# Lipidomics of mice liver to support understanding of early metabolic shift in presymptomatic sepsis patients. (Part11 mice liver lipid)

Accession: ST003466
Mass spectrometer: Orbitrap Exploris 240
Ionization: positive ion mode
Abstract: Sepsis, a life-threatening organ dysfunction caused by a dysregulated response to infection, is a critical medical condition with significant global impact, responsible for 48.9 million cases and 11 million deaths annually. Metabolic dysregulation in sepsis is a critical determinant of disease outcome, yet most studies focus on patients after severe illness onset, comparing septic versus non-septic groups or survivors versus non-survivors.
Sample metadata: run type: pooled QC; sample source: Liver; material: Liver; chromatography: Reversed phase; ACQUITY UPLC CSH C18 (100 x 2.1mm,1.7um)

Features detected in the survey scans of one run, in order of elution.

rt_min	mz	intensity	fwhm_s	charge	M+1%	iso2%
9.98	1046.286	3.0e5	8	1	88	-
10.00	1002.246	2.4e6	10	-	-	-
10.00	1030.278	1.3e6	13	1	84	-
10.00	1058.312	1.0e6	7	1	88	83
10.00	848.615	7.0e5	15	-	-	-
10.01	760.237	2.3e6	12	1	78	62
10.01	938.304	4.2e5	11	-	-	-
10.01	738.549	3.0e5	12	-	-	-
10.02	770.560	4.9e5	4	-	-	-
10.02	722.529	4.8e5	10	-	-	-
10.02	849.057	3.3e5	3	-	-	-
10.03	768.555	3.0e6	10	-	-	-
10.03	1003.249	2.4e6	8	1	101	59
10.03	970.555	1.0e6	13	-	-	-
10.03	892.545	4.9e5	14	-	-	-
10.03	227.448	3.2e5	12	-	-	-
10.04	787.528	2.2e6	10	-	-	-
10.04	942.559	1.3e6	14	1	56	-
10.04	763.236	7.6e5	13	1	65	-
10.04	748.587	7.1e5	10	-	-	-
10.04	477.756	6.0e5	10	-	-	-
10.04	860.696	5.9e5	11	-	-	-
10.04	907.556	4.9e5	6	-	-	-
10.04	878.579	4.9e5	5	-	-	-
10.04	817.574	2.9e5	7	-	-	-
10.05	1225.885	1.8e6	6	-	-	-
10.05	1045.289	6.5e5	15	-	-	-
10.05	874.066	5.1e5	8	-	-	-
10.05	854.576	4.5e5	12	-	-	-
10.05	929.250	4.3e5	7	-	-	-
10.05	1267.367	3.4e5	5	-	-	-
10.06	818.608	1.4e6	9	1	71	-
10.06	807.577	6.4e5	8	-	-	-
10.06	794.606	5.5e5	9	-	-	-
10.06	1242.857	5.4e5	6	-	-	-
10.06	889.526	5.3e5	11	1	74	-
10.06	886.527	4.9e5	5	-	-	-
10.06	855.574	4.7e5	8	-	-	-
10.06	862.633	3.5e5	9	-	-	-
10.08	805.575	2.2e6	10	2	113	-
10.08	876.570	2.1e6	12	1	50	-
10.08	769.557	1.9e6	8	-	-	-
10.08	1224.375	1.4e6	9	2	173	-
10.08	839.569	1.1e6	9	-	-	-
10.08	1226.378	8.1e5	8	-	-	-
10.08	1241.352	6.7e5	7	2	152	-
10.08	1239.871	6.3e5	8	1	118	-
10.08	971.560	6.0e5	13	-	-	-
10.08	795.607	5.2e5	7	-	-	-
10.09	1190.391	1.3e6	7	2	146	-
10.09	1201.379	1.3e6	6	2	99	-
10.09	412.778	1.3e6	10	-	-	-
10.09	969.208	7.7e5	10	-	-	-
10.09	906.547	7.2e5	12	-	-	-
10.09	874.571	6.4e5	10	-	-	-
10.09	849.561	5.1e5	7	-	-	-
10.09	835.556	3.6e5	11	-	-	-
10.10	870.552	2.6e6	12	1	53	25
10.10	797.591	2.4e6	9	2	107	-
10.10	809.084	2.2e6	10	1	30	-
10.10	1232.365	9.6e5	7	2	113	-
10.10	1242.350	8.7e5	8	-	-	-
10.10	859.691	8.3e5	10	-	-	-
10.10	203.081	7.9e5	10	-	-	-
10.10	1044.297	7.2e5	15	-	-	-
10.10	815.059	7.2e5	8	-	-	-
10.10	227.451	4.4e5	12	-	-	-
10.10	789.560	4.1e5	9	-	-	-
10.10	842.084	4.1e5	8	-	-	-
10.11	1198.375	1.6e6	6	2	107	-
10.11	203.086	1.5e6	11	-	-	-
10.11	938.538	1.2e6	14	1	36	-
10.11	1029.283	1.1e6	10	-	-	-
10.11	1240.357	8.3e5	8	-	-	-
10.11	866.543	6.2e5	12	-	-	-
10.11	1233.869	5.8e5	8	-	-	-
10.11	944.565	4.5e5	14	-	-	-
10.11	860.522	4.5e5	8	-	-	-
10.11	834.551	3.7e5	6	-	-	-
10.12	1027.284	1.8e6	8	-	-	-
10.12	840.068	1.1e6	9	2	55	-
10.12	1010.250	1.0e6	8	1	80	-
10.12	893.558	7.4e5	13	-	-	-
10.12	815.623	6.7e5	14	-	-	-
10.12	845.654	6.7e5	11	-	-	-
10.12	888.528	5.3e5	7	-	-	-
10.12	1266.354	5.3e5	7	2	90	-
10.12	1263.347	5.2e5	5	-	-	-
10.12	1001.273	5.0e5	7	-	-	-
10.12	1000.514	4.0e5	14	-	-	-
10.12	629.196	3.7e5	14	-	-	-
10.13	968.215	9.2e5	8	-	-	-
10.13	970.211	6.5e5	8	-	-	-
10.13	1013.564	3.2e5	4	-	-	-
10.13	734.571	2.9e5	7	-	-	-
10.14	718.538	4.2e6	14	1	39	16
10.14	1040.301	1.9e6	10	1	85	95
10.14	835.605	9.6e5	9	-	-	-
10.14	991.188	8.1e5	12	1	86	-
10.14	413.279	6.6e5	9	2	38	-
10.15	1005.167	2.4e6	9	1	84	87
10.15	1026.281	1.8e6	13	-	-	-
10.15	967.210	8.2e5	12	-	-	-
10.15	989.183	6.9e5	10	-	-	-
10.15	1044.283	5.6e5	10	-	-	-
10.15	886.527	3.2e5	5	-	-	-
10.16	844.652	7.0e5	14	-	-	-
10.16	1000.260	4.6e5	7	-	-	-
10.16	850.571	3.8e5	6	-	-	-
10.17	1010.163	3.8e5	7	-	-	-
10.18	658.540	3.2e6	10	1	50	14
10.18	990.189	8.6e5	8	-	-	-
10.20	1028.286	1.6e6	12	-	-	-
10.20	796.582	4.8e5	11	-	-	-
10.20	610.532	4.3e5	8	-	-	-
10.21	608.525	3.8e6	9	-	-	-
10.21	663.495	2.0e6	10	1	48	17
10.21	679.471	1.7e6	9	-	-	-
10.21	686.572	9.2e5	9	-	-	-
10.23	629.454	2.2e6	19	1	38	16
10.23	636.556	9.6e5	9	1	51	11
10.23	1067.132	3.8e5	8	-	-	-
10.24	613.481	2.7e6	9	1	45	-
10.24	650.572	4.6e5	7	1	45	-
10.24	1070.220	4.0e5	10	-	-	-
10.24	700.587	3.5e5	9	-	-	-
10.25	1072.234	3.1e6	10	1	104	96
10.25	728.230	7.4e5	9	1	72	52
10.25	1105.260	6.3e5	10	1	45	-
10.25	1071.218	4.9e5	9	-	-	-
10.25	687.574	4.9e5	8	-	-	-
10.25	282.905	3.1e5	10	-	-	-
10.26	1100.266	3.6e6	10	1	99	101
10.26	1086.250	9.8e5	9	1	99	104
10.26	1065.133	3.1e5	10	1	98	-
10.27	288.922	3.1e5	9	-	-	-
10.28	1104.264	1.3e6	10	-	-	-
10.28	1051.204	5.5e5	10	-	-	-
10.30	438.379	3.0e5	16	-	-	-
10.32	596.224	3.4e5	3	-	-	-
10.33	802.284	3.3e6	7	1	74	65
10.34	855.149	2.8e6	11	1	74	83
10.34	861.237	2.3e6	10	-	-	-
10.34	760.237	1.8e6	10	-	-	-
10.34	954.280	1.7e6	6	1	79	-
10.34	867.249	1.3e6	8	-	-	-
10.34	839.172	1.1e6	12	-	-	-
10.34	1132.201	1.1e6	8	1	86	88
10.34	1148.216	3.1e5	5	-	-	-
10.35	968.300	5.5e5	5	-	-	-
10.36	927.251	1.9e6	14	1	88	-
10.36	892.283	1.4e6	5	1	64	-
10.36	762.235	1.1e6	7	-	-	-
10.36	848.236	5.9e5	4	1	76	-
10.36	893.210	5.2e5	4	-	-	-
10.37	866.248	3.5e6	10	-	-	-
10.37	890.282	2.1e6	11	-	-	-
10.37	1160.232	1.5e6	10	1	103	-
10.37	956.280	1.4e6	10	-	-	-
10.37	982.312	1.2e6	13	-	-	-
10.37	761.239	1.1e6	10	-	-	-
10.37	840.173	1.1e6	8	-	-	-
10.38	1104.171	3.4e6	9	1	93	-
10.38	1107.168	2.0e6	12	1	65	-
10.38	852.507	1.3e6	15	-	-	-
10.38	983.316	1.3e6	8	-	-	-
10.38	874.487	9.7e5	7	-	-	-
10.38	782.569	7.4e5	6	-	-	-
10.39	849.619	2.6e6	10	-	-	-
10.39	880.264	1.1e6	6	-	-	-
10.40	684.556	1.5e6	8	-	-	-
10.41	627.534	1.6e6	7	-	-	-
10.41	841.215	1.4e6	9	-	-	-
10.42	860.236	3.4e6	12	-	-	-
10.42	1032.316	3.2e6	11	-	-	-
10.42	1024.303	2.7e6	9	-	-	-
10.42	787.529	1.9e6	9	-	-	-
10.42	1012.304	1.9e6	11	1	88	-
10.42	768.645	1.5e6	8	-	-	-
10.42	250.076	1.3e6	12	-	-	-
10.42	745.622	1.0e6	6	-	-	-
10.43	774.601	2.3e6	7	-	-	-
10.43	792.543	2.0e6	9	-	-	-
10.43	308.026	1.9e6	11	-	-	-
10.43	609.528	1.9e6	7	-	-	-
10.43	445.120	1.7e6	7	-	-	-
10.43	429.089	1.7e6	7	-	-	-
10.43	249.818	9.3e5	9	-	-	-
10.44	225.043	1.7e6	11	-	-	-
10.44	812.518	1.1e6	17	-	-	-
10.44	718.575	1.0e6	9	-	-	-
10.46	999.464	2.5e6	12	-	-	-
10.46	371.101	2.2e6	12	-	-	-
10.46	249.576	1.8e6	11	-	-	-
10.46	250.325	1.1e6	12	-	-	-
10.46	1015.305	9.7e5	10	-	-	-
10.46	227.022	9.1e5	6	-	-	-
10.46	1399.994	8.4e5	8	-	-	-
10.46	341.018	8.2e5	8	-	-	-
10.47	791.539	4.1e6	12	-	-	-
